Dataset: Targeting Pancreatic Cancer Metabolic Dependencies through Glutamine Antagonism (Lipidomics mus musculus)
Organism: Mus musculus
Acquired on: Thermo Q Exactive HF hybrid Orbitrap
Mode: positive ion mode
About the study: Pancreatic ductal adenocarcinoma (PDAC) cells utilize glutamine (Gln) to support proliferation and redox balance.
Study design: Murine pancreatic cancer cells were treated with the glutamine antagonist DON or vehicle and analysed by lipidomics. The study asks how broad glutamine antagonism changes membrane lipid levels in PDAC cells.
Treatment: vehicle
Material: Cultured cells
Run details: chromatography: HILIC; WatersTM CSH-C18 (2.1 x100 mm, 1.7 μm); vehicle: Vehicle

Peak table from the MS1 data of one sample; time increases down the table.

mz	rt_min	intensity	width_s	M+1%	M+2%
822.7912	18.66	1.6e5	6	-	-
893.8286	18.66	8.0e4	5	64	-
853.7634	18.66	3.3e4	6	-	-
827.7462	18.66	2.0e4	5	-	-
962.8302	18.66	2.0e4	64	-	-
1110.8404	18.66	1.7e4	21	-	-
579.5349	18.66	1.5e4	25	-	-
952.8901	18.68	9.3e4	5	-	-
938.8533	18.68	8.2e4	8	79	27
928.8527	18.68	5.9e4	14	-	-
979.8791	18.68	3.8e4	9	72	-
796.7754	18.68	2.6e4	5	-	-
356.1523	18.68	1.5e4	34	-	-
943.8078	18.68	1.5e4	6	-	-
765.6097	18.70	9.9e4	5	42	-
548.4673	18.70	3.9e4	101	-	-
504.4258	18.70	3.1e4	82	-	-
1024.7489	18.70	2.3e4	60	-	-
455.3115	18.70	2.0e4	66	-	-
546.4002	18.70	1.9e4	104	-	-
491.3409	18.70	1.9e4	95	-	-
738.5917	18.70	1.7e4	5	-	-
801.5529	18.70	1.7e4	116	-	-
468.3895	18.70	1.6e4	108	-	-
512.4159	18.70	1.5e4	43	-	-
709.6605	18.73	1.7e5	5	59	-
448.3270	18.73	1.1e5	105	29	-
478.3891	18.73	1.1e5	131	-	-
492.4047	18.73	8.2e4	104	39	-
376.2092	18.73	5.4e4	147	-	-
415.2115	18.73	5.4e4	197	-	-
892.7461	18.73	5.2e4	65	-	-
679.6266	18.73	4.4e4	5	-	-
900.8376	18.73	4.0e4	8	-	-
754.2817	18.73	4.0e4	43	70	37
412.2805	18.73	3.5e4	21	-	-
944.8642	18.73	3.4e4	7	-	-
1032.8663	18.73	3.1e4	44	-	-
828.3004	18.73	3.0e4	61	76	51
472.4361	18.73	2.8e4	81	-	-
374.3262	18.73	2.5e4	94	-	-
564.4292	18.73	2.2e4	104	-	-
418.3102	18.73	2.0e4	109	-	-
535.4552	18.73	2.0e4	80	-	-
356.2910	18.73	2.0e4	55	-	-
408.3107	18.73	1.8e4	107	-	-
894.7491	18.73	1.6e4	31	-	-
651.2113	18.73	1.5e4	25	-	-
507.4241	18.73	1.4e4	32	-	-
918.8481	18.75	7.3e4	8	-	-
958.9157	18.75	6.7e4	7	70	-
972.9316	18.75	6.3e4	5	65	-
758.5667	18.75	4.8e4	7	-	-
892.8324	18.75	4.1e4	8	-	-
866.8163	18.75	2.8e4	8	66	-
1224.9276	18.75	1.6e4	29	-	-
589.5553	18.77	1.7e5	7	40	-
893.7929	18.77	9.1e4	6	60	-
632.5285	18.77	8.4e4	107	41	-
845.7959	18.77	8.1e4	6	65	-
355.1490	18.77	7.0e4	177	-	-
603.5347	18.77	3.5e4	9	-	-
871.8114	18.77	2.4e4	6	-	-
501.4084	18.77	2.3e4	105	52	-
841.7620	18.79	1.8e5	5	62	-
537.5244	18.79	1.5e5	6	36	-
906.8845	18.79	1.4e5	5	75	-
920.9004	18.79	1.4e5	5	64	-
819.7802	18.79	6.2e4	5	-	-
591.5720	18.79	4.0e4	5	-	-
577.5190	18.79	3.5e4	8	-	-
394.2949	18.79	3.1e4	130	-	-
952.7554	18.79	3.0e4	5	-	-
535.5086	18.79	2.2e4	5	-	-
1092.9240	18.79	1.4e4	47	96	-
851.8185	18.81	1.1e5	5	59	-
385.1783	18.81	3.6e4	17	-	-
914.8540	18.83	8.3e4	12	66	-
399.2900	18.83	2.2e4	72	-	-
919.8094	18.83	1.7e4	12	63	-
958.8804	18.85	1.5e5	7	64	24
353.2662	18.85	5.0e4	177	-	-
999.9071	18.85	4.0e4	7	64	-
955.8805	18.85	4.0e4	12	62	-
963.8354	18.85	2.6e4	9	55	-
984.8963	18.85	2.5e4	7	66	-
1225.9299	18.85	1.6e4	35	-	-
973.8912	18.87	7.0e4	5	70	-
937.8201	18.87	4.3e4	5	68	-
940.8700	18.87	2.7e4	12	74	-
943.8836	18.87	1.4e4	12	-	-
880.8334	18.90	1.4e5	7	62	-
876.8386	18.90	9.5e4	8	-	-
947.8756	18.90	5.4e4	5	68	-
921.8603	18.90	4.2e4	5	62	-
911.8043	18.90	2.9e4	5	-	-
918.8803	18.90	2.9e4	28	-	-
902.8542	18.90	2.8e4	8	-	-
1033.8689	18.90	2.0e4	65	-	-
1076.9162	18.90	1.6e4	34	-	-
